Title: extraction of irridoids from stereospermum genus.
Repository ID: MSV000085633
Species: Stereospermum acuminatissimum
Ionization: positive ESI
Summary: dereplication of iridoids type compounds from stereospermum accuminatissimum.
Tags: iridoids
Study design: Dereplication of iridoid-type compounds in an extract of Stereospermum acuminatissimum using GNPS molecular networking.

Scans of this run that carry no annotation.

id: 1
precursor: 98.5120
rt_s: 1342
mz_values: [58.0292, 87.0050, 82.0652, 59.0612, 90.9484]
intensity_values: [100, 96, 57, 35, 26]

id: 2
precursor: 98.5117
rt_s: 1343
mz_values: [58.0290, 87.0042, 96.0083]
intensity_values: [100, 38, 35]

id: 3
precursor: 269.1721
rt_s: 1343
mz_values: [269.1733, 57.0695, 95.0854, 123.1177, 129.0705, 193.0486, 167.1022, 227.0759, 191.0371, 149.0984]
intensity_values: [100, 21, 20, 12, 12, 12, 11, 10, 10, 9]

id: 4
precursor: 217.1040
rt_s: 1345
mz_values: [217.1048, 191.0694, 173.9845, 126.0907, 132.9589, 105.0449, 209.9814, 126.9669, 111.0433, 149.0133]
intensity_values: [100, 16, 14, 14, 14, 12, 12, 11, 11, 11]

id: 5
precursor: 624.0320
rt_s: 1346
mz_values: [622.0286, 540.0043, 475.9932, 393.9705, 413.9753, 477.9895, 455.9870, 331.9528, 289.9431, 624.0331]
intensity_values: [100, 14, 8, 7, 7, 7, 6, 6, 5, 5]

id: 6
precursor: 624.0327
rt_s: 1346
mz_values: [622.0279, 540.0046, 475.9914, 477.9871, 393.9704, 289.9414, 455.9865, 331.9529, 413.9764, 624.0338]
intensity_values: [100, 11, 7, 7, 7, 5, 5, 5, 5, 5]

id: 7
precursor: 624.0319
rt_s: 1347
mz_values: [622.0284, 540.0052, 393.9700, 475.9934, 331.9537, 624.0330, 558.0153, 477.9884, 413.9764]
intensity_values: [100, 11, 8, 6, 5, 5, 5, 5, 4]

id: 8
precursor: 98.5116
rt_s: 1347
mz_values: [58.0287, 96.0082, 86.0063, 69.0320, 90.9496, 62.0155]
intensity_values: [100, 82, 62, 55, 43, 37]

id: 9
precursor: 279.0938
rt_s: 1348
mz_values: [279.0929, 201.0478, 219.0572, 91.0534, 105.0449, 107.0860, 97.1009, 173.0518, 95.0849, 172.0390]
intensity_values: [100, 11, 9, 8, 8, 7, 7, 7, 5, 5]

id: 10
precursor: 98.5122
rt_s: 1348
mz_values: [58.0269, 97.0094, 53.9391, 96.0097, 55.9447]
intensity_values: [100, 93, 81, 78, 59]

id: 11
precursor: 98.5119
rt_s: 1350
mz_values: [58.0281, 87.0051, 93.0102, 89.9625, 90.9479]
intensity_values: [100, 46, 32, 29, 17]

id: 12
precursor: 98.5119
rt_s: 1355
mz_values: [98.5111, 58.0287, 56.0130, 89.5070, 90.9482]
intensity_values: [100, 90, 54, 47, 32]

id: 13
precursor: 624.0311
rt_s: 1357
mz_values: [622.0286, 540.0059, 393.9706, 475.9946, 455.9873, 413.9759, 477.9893, 289.9429, 331.9536, 558.0153]
intensity_values: [100, 11, 9, 8, 7, 6, 6, 6, 6, 4]

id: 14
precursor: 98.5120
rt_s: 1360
mz_values: [58.0285, 56.0494, 96.0098, 69.0310, 82.0649]
intensity_values: [100, 50, 41, 32, 30]

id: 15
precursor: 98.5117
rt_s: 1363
mz_values: [87.0038, 58.0290, 96.0111, 69.0359, 96.0633]
intensity_values: [100, 62, 31, 17, 15]

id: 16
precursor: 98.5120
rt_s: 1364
mz_values: [58.0299, 45.0354, 58.0663, 87.0035, 82.0652, 53.0013]
intensity_values: [100, 53, 46, 46, 40, 39]

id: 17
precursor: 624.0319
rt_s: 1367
mz_values: [622.0282, 540.0049, 393.9698, 477.9909, 475.9936, 413.9777, 558.0162, 455.9876, 624.0345, 289.9433]
intensity_values: [100, 10, 7, 6, 6, 6, 6, 5, 5, 5]

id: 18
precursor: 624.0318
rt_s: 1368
mz_values: [622.0294, 540.0075, 393.9693, 477.9897, 475.9924, 455.9870, 331.9538, 413.9771, 287.9469, 558.0175]
intensity_values: [100, 12, 10, 8, 7, 6, 6, 5, 4, 4]

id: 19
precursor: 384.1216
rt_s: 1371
mz_values: [238.0868, 210.0916, 384.1220, 209.0845, 211.0937, 239.0883, 119.0492, 107.0479, 182.0961, 165.0702]
intensity_values: [100, 32, 30, 18, 13, 11, 9, 9, 7, 6]

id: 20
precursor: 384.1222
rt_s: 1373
mz_values: [238.0859, 210.0910, 384.1226, 209.0832, 239.0890, 236.0704, 237.0792, 147.0431, 208.0759]
intensity_values: [100, 34, 29, 22, 7, 5, 4, 4, 4]

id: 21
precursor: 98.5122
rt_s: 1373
mz_values: [58.0278, 96.0098, 89.5061, 93.5062]
intensity_values: [100, 73, 50, 47]

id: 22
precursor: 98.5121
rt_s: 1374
mz_values: [82.0640, 58.0286, 94.9445]
intensity_values: [100, 78, 78]

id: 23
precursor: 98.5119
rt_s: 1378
mz_values: [58.0279, 87.0055, 96.0095, 56.0491, 56.9645]
intensity_values: [100, 39, 36, 32, 21]

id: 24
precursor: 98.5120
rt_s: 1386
mz_values: [58.0283, 87.0045, 96.0099, 69.0312, 90.9469]
intensity_values: [100, 69, 61, 48, 42]

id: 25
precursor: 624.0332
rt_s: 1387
mz_values: [622.0286, 540.0063, 477.9886, 393.9704, 331.9539, 413.9779, 455.9887, 475.9943]
intensity_values: [100, 12, 6, 6, 6, 5, 5, 5]

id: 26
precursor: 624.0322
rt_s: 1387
mz_values: [622.0284, 540.0060, 413.9760, 475.9929, 393.9699, 331.9528, 455.9874, 558.0158, 477.9889, 287.9474]
intensity_values: [100, 10, 7, 7, 6, 6, 6, 5, 5, 4]

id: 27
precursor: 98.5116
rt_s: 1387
mz_values: [97.0096, 58.0332, 90.9477]
intensity_values: [100, 71, 66]

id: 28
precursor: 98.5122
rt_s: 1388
mz_values: [69.0330, 58.0646, 96.0098, 58.0281, 90.9443, 45.0324, 68.9517, 70.0368]
intensity_values: [100, 68, 68, 53, 45, 41, 39, 36]

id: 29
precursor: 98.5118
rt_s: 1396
mz_values: [58.0290, 90.9476, 53.0022, 55.9331, 46.9686]
intensity_values: [100, 55, 36, 35, 29]

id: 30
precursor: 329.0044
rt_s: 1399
mz_values: [98.9842, 174.9909, 176.9881, 269.1740, 95.0861, 116.9946, 140.0087]
intensity_values: [100, 12, 9, 6, 6, 5, 4]

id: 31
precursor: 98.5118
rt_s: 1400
mz_values: [58.0290, 76.0397, 97.0099, 69.0415, 87.0040, 93.9543]
intensity_values: [100, 43, 35, 33, 28, 25]

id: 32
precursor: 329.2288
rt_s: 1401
mz_values: [329.2305, 98.9847, 269.1733, 116.9948, 174.9919, 176.9892, 100.9888, 255.1975, 93.0689, 95.0842]
intensity_values: [100, 72, 11, 8, 7, 6, 6, 5, 4, 4]

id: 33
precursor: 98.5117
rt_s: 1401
mz_values: [69.0326, 87.0034]
intensity_values: [100, 82]

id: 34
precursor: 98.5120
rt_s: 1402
mz_values: [97.0100, 58.0290, 81.0683, 69.0322, 54.9858, 80.9806, 87.0052, 95.9671]
intensity_values: [100, 89, 60, 56, 53, 51, 50, 47]

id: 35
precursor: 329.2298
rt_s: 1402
mz_values: [329.2303, 98.9847, 116.9963, 269.1776, 174.9941, 176.9900, 167.0721, 254.1474, 284.0887, 83.0871]
intensity_values: [100, 37, 7, 5, 5, 4, 3, 3, 2, 2]

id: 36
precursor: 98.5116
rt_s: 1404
mz_values: [58.0290, 87.0037, 55.9323, 90.9480]
intensity_values: [100, 49, 29, 28]

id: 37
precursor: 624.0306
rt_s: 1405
mz_values: [622.0284, 540.0062, 393.9698, 331.9527, 477.9895, 475.9927, 455.9859, 413.9762, 558.0148, 624.0319]
intensity_values: [100, 11, 9, 9, 9, 7, 6, 6, 6, 5]

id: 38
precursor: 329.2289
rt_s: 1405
mz_values: [329.2295, 98.9844, 269.1718, 116.9957, 174.9916, 209.1910, 210.1570, 270.1802, 209.1534, 140.0115]
intensity_values: [100, 38, 7, 6, 6, 5, 5, 4, 4, 3]

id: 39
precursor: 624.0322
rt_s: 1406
mz_values: [622.0286, 540.0067, 393.9703, 475.9932, 477.9892, 455.9877, 331.9536, 558.0166, 413.9769, 351.9590]
intensity_values: [100, 13, 9, 7, 7, 6, 6, 5, 5, 4]

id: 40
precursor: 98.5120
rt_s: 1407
mz_values: [69.0333, 87.0040, 96.0086, 90.9456]
intensity_values: [100, 90, 67, 63]

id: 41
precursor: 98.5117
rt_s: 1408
mz_values: [58.0305, 88.0986, 87.0040, 90.9466, 59.0368, 76.0398, 93.9548]
intensity_values: [100, 79, 75, 50, 49, 39, 38]

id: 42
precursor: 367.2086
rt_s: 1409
mz_values: [367.2089, 100.0757, 153.0855, 210.0654, 135.0442, 135.1180, 181.9061, 229.1550, 275.0880, 331.1874]
intensity_values: [100, 13, 9, 9, 8, 8, 7, 6, 6, 6]

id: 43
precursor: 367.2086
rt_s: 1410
mz_values: [367.2088, 101.0607, 139.0174, 91.0545, 95.0857, 111.0897, 97.0995, 153.0546, 271.9585, 286.0115]
intensity_values: [100, 13, 9, 9, 8, 8, 7, 7, 7, 6]

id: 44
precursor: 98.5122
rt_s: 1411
mz_values: [58.0289, 70.0481, 97.0097, 62.9627]
intensity_values: [100, 67, 62, 42]

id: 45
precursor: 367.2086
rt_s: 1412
mz_values: [367.2089, 123.0817, 121.0999, 240.1974, 109.1030, 145.0277, 152.0362, 112.0850, 276.0762, 99.0820]
intensity_values: [100, 11, 11, 9, 7, 6, 6, 6, 6, 6]

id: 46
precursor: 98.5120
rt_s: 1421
mz_values: [87.0039, 45.0376, 56.9644, 58.0289, 90.9469]
intensity_values: [100, 78, 71, 69, 63]

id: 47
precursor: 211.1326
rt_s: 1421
mz_values: [211.1331, 141.0553, 205.9877, 181.9882, 114.0920, 57.0736, 103.0446, 197.1185, 103.9555, 111.0452]
intensity_values: [100, 15, 12, 12, 9, 8, 8, 8, 8, 8]

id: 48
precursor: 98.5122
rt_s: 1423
mz_values: [58.0313, 55.9335, 69.0350]
intensity_values: [100, 97, 66]

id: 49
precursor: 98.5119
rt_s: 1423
mz_values: [58.0278, 93.0073, 96.0085, 87.0038]
intensity_values: [100, 65, 53, 39]

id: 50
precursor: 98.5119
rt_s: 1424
mz_values: [58.0280, 55.0547, 87.0054, 89.9507]
intensity_values: [100, 32, 22, 22]

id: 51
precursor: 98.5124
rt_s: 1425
mz_values: [96.0100, 58.0279, 87.0046]
intensity_values: [100, 77, 76]

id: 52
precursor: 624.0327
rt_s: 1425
mz_values: [622.0288, 540.0052, 393.9698, 477.9893, 455.9879, 558.0165, 413.9761, 475.9913, 289.9426, 624.0342]
intensity_values: [100, 14, 11, 7, 7, 7, 7, 6, 5, 5]

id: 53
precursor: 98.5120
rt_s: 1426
mz_values: [84.5014, 56.0517]
intensity_values: [100, 87]

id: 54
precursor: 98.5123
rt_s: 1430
mz_values: [58.0284, 90.9480, 87.0059, 84.0026, 82.0765]
intensity_values: [100, 51, 49, 32, 27]

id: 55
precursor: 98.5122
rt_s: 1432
mz_values: [58.0298, 97.0068, 59.9285, 56.0483, 69.0332]
intensity_values: [100, 74, 47, 46, 45]

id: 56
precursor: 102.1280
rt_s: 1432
mz_values: [102.1277, 58.0650, 74.0958, 73.0827, 72.0794, 61.0293, 56.0578, 45.0326, 75.1003]
intensity_values: [100, 38, 29, 9, 8, 8, 6, 5, 5]

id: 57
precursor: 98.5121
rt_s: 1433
mz_values: [58.0291, 87.0048, 96.9973, 69.0324, 71.0481, 95.0105]
intensity_values: [100, 46, 30, 26, 19, 18]

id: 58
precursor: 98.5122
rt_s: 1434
mz_values: [58.0285, 69.0333, 87.0048, 96.0095, 58.0408, 97.0109, 86.0089, 90.9480, 56.0273, 96.0653]
intensity_values: [100, 69, 57, 48, 43, 41, 40, 28, 28, 27]

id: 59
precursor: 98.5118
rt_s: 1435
mz_values: [69.0331, 58.0279, 70.0650, 87.0051, 45.0331, 58.0659, 46.9673, 55.9323]
intensity_values: [100, 85, 85, 68, 44, 34, 29, 27]

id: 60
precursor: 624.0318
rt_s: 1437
mz_values: [622.0279, 540.0051, 393.9700, 475.9931, 477.9885, 413.9763, 331.9527, 289.9423, 558.0150, 455.9873]
intensity_values: [100, 10, 8, 7, 6, 6, 5, 5, 5, 5]

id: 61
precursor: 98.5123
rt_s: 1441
mz_values: [96.0086, 87.0052, 55.0421, 68.9527, 71.0507]
intensity_values: [100, 84, 70, 58, 46]

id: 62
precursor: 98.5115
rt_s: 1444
mz_values: [96.0089, 87.1024, 57.9358, 69.0334, 58.0302, 85.0061, 82.0648]
intensity_values: [100, 63, 56, 56, 40, 38, 29]

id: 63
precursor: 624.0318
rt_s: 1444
mz_values: [622.0283, 540.0054, 393.9701, 331.9533, 477.9883, 475.9932, 413.9755, 455.9871, 558.0170, 351.9592]
intensity_values: [100, 13, 10, 6, 6, 6, 6, 5, 5, 4]

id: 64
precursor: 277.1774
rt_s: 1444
mz_values: [277.1781, 219.0566, 173.0516, 187.0740, 201.0439, 183.0360, 129.0712, 171.0367, 149.0214, 245.9832]
intensity_values: [100, 51, 31, 23, 18, 18, 16, 14, 13, 13]

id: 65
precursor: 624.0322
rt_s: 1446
mz_values: [622.0282, 540.0052, 331.9529, 477.9888, 393.9700, 475.9933, 413.9765, 455.9863, 558.0162, 351.9601]
intensity_values: [100, 11, 8, 7, 7, 6, 5, 5, 5, 5]

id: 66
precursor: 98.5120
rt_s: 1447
mz_values: [96.0114, 58.0281, 69.0336, 82.0805, 87.0041, 90.9482]
intensity_values: [100, 99, 44, 37, 37, 34]

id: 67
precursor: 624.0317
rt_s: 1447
mz_values: [622.0281, 540.0051, 393.9704, 477.9894, 475.9921, 331.9528, 413.9760, 558.0152, 455.9863, 289.9422]
intensity_values: [100, 14, 9, 9, 8, 7, 7, 6, 6, 5]

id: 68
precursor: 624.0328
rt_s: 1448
mz_values: [622.0286, 540.0054, 393.9702, 413.9771, 331.9524, 477.9885, 475.9931, 558.0173, 455.9874, 351.9601]
intensity_values: [100, 15, 10, 8, 8, 8, 7, 7, 5, 5]

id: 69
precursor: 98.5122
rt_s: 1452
mz_values: [97.0082, 58.0289, 45.0367, 96.0086, 67.0423, 56.0491]
intensity_values: [100, 82, 72, 68, 56, 50]

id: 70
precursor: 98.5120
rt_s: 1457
mz_values: [46.9686, 58.0295, 82.0647, 85.9435, 69.0332]
intensity_values: [100, 86, 47, 47, 39]

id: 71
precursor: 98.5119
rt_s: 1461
mz_values: [58.0287, 58.0648, 94.0120, 69.0313, 71.9300]
intensity_values: [100, 44, 39, 38, 33]

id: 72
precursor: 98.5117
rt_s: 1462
mz_values: [58.0290, 69.0337, 56.0128, 89.9510]
intensity_values: [100, 71, 24, 16]

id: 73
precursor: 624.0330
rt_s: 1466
mz_values: [622.0283, 540.0049, 477.9883, 393.9695, 475.9927, 455.9853, 413.9776, 331.9542, 624.0335, 289.9424]
intensity_values: [100, 13, 7, 7, 6, 6, 6, 5, 5, 5]

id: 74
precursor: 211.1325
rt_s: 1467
mz_values: [211.1330, 145.9631, 126.0306, 97.0289, 135.1178, 178.0514, 139.0403, 141.0555, 181.9858, 95.0877]
intensity_values: [100, 12, 11, 11, 10, 10, 9, 9, 9, 8]

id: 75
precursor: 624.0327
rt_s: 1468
mz_values: [622.0287, 540.0056, 393.9693, 475.9926, 477.9891, 331.9539, 455.9861, 289.9433]
intensity_values: [100, 10, 8, 7, 7, 6, 6, 4]

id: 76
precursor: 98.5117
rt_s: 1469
mz_values: [58.0283, 69.0329, 94.0125, 90.9500]
intensity_values: [100, 62, 33, 23]

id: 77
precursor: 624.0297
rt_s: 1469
mz_values: [622.0278, 540.0048, 393.9703, 477.9874, 475.9926, 331.9527, 413.9760, 558.0153, 624.0336, 269.9357]
intensity_values: [100, 13, 8, 8, 7, 6, 6, 5, 5, 5]

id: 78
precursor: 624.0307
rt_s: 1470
mz_values: [622.0280, 540.0054, 393.9696, 331.9530, 475.9932, 477.9891, 351.9594, 413.9764, 624.0329, 455.9858]
intensity_values: [100, 12, 9, 8, 8, 7, 6, 6, 6, 5]

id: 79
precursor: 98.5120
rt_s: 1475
mz_values: [58.0290, 69.0332, 89.9653, 55.9342, 96.0099]
intensity_values: [100, 57, 42, 34, 32]

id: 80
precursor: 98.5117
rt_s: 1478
mz_values: [58.0278, 96.0084, 56.0486]
intensity_values: [100, 77, 28]

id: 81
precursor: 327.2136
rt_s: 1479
mz_values: [327.2148, 98.9835, 144.1087, 291.1952, 194.0766, 211.0349, 248.9843, 133.0672, 113.0615, 201.0896]
intensity_values: [100, 15, 9, 9, 8, 8, 8, 7, 7, 7]

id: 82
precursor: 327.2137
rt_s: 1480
mz_values: [327.2153, 98.9828, 177.1658, 119.0945, 227.1130, 147.0515, 102.9967, 105.0312, 139.0767, 179.1049]
intensity_values: [100, 26, 12, 11, 11, 10, 10, 9, 9, 9]

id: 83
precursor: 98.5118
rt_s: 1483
mz_values: [58.0285, 87.0053, 58.0647]
intensity_values: [100, 58, 38]

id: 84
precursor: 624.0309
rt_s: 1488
mz_values: [622.0288, 540.0058, 393.9705, 477.9904, 331.9535, 289.9423, 558.0157, 413.9766, 455.9868, 475.9929]
intensity_values: [100, 14, 7, 7, 6, 6, 6, 6, 5, 5]

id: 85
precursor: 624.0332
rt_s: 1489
mz_values: [622.0290, 540.0048, 477.9888, 393.9707, 331.9543, 475.9926, 558.0166, 455.9871, 413.9767, 289.9428]
intensity_values: [100, 14, 9, 8, 7, 6, 6, 6, 5, 5]

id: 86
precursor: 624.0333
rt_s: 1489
mz_values: [622.0284, 540.0070, 477.9895, 393.9695, 331.9535, 475.9942, 289.9438, 558.0150, 413.9772, 351.9598]
intensity_values: [100, 12, 8, 8, 7, 7, 6, 6, 5, 5]

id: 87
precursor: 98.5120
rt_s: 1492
mz_values: [58.0289, 96.0096, 72.0819, 69.0345]
intensity_values: [100, 46, 22, 17]

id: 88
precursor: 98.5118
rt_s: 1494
mz_values: [87.0044, 96.9449, 55.9330, 68.9528, 58.0327, 69.0371]
intensity_values: [100, 39, 35, 35, 34, 28]

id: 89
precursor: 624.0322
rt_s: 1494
mz_values: [622.0292, 540.0066, 393.9709, 477.9885, 475.9933, 331.9540, 289.9429, 455.9871, 413.9755, 624.0336]
intensity_values: [100, 13, 10, 9, 8, 7, 6, 6, 6, 6]

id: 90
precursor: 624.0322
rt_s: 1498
mz_values: [622.0287, 540.0056, 393.9708, 477.9891, 455.9870, 331.9539, 413.9763, 475.9913, 289.9424, 558.0150]
intensity_values: [100, 13, 9, 8, 8, 7, 6, 6, 6, 5]

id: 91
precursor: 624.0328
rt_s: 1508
mz_values: [622.0286, 540.0063, 393.9705, 475.9935, 455.9875, 331.9539, 477.9888, 413.9761, 415.9745, 351.9598]
intensity_values: [100, 12, 7, 7, 7, 6, 6, 6, 5, 5]

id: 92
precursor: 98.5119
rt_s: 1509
mz_values: [58.0289, 87.0037, 95.0112, 82.0661, 55.9367, 56.0534, 57.9369]
intensity_values: [100, 42, 17, 17, 13, 11, 10]

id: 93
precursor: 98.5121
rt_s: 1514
mz_values: [58.0288, 96.0087, 87.0065, 69.0326, 90.9480]
intensity_values: [100, 57, 29, 27, 26]

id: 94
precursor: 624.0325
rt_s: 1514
mz_values: [622.0288, 540.0056, 393.9693, 475.9937, 413.9750, 477.9878, 331.9536, 558.0140, 351.9602, 455.9860]
intensity_values: [100, 12, 8, 7, 6, 6, 6, 5, 5, 5]

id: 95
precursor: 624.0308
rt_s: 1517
mz_values: [622.0289, 540.0051, 393.9706, 477.9889, 475.9919, 413.9764, 331.9549, 558.0167, 455.9880]
intensity_values: [100, 11, 8, 8, 7, 6, 5, 5, 5]

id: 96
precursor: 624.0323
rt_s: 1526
mz_values: [622.0291, 540.0070, 393.9700, 475.9933, 477.9894, 455.9865, 413.9751, 331.9536, 558.0161, 289.9424]
intensity_values: [100, 12, 11, 8, 8, 8, 7, 6, 5, 5]

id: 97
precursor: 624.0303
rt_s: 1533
mz_values: [622.0288, 540.0062, 393.9700, 477.9903, 475.9943, 289.9432, 331.9537, 558.0167, 455.9872, 351.9590]
intensity_values: [100, 11, 9, 8, 6, 6, 6, 6, 6, 6]

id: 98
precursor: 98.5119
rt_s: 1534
mz_values: [58.0286, 87.0044, 96.0099, 71.0510]
intensity_values: [100, 93, 33, 28]

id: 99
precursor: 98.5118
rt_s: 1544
mz_values: [58.0282, 87.0019, 69.0329, 82.0637, 58.0432]
intensity_values: [100, 68, 52, 37, 36]

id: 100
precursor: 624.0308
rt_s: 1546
mz_values: [622.0291, 540.0070, 393.9714, 331.9538, 477.9899, 413.9767, 475.9942, 455.9872]
intensity_values: [100, 10, 8, 6, 6, 5, 5, 4]
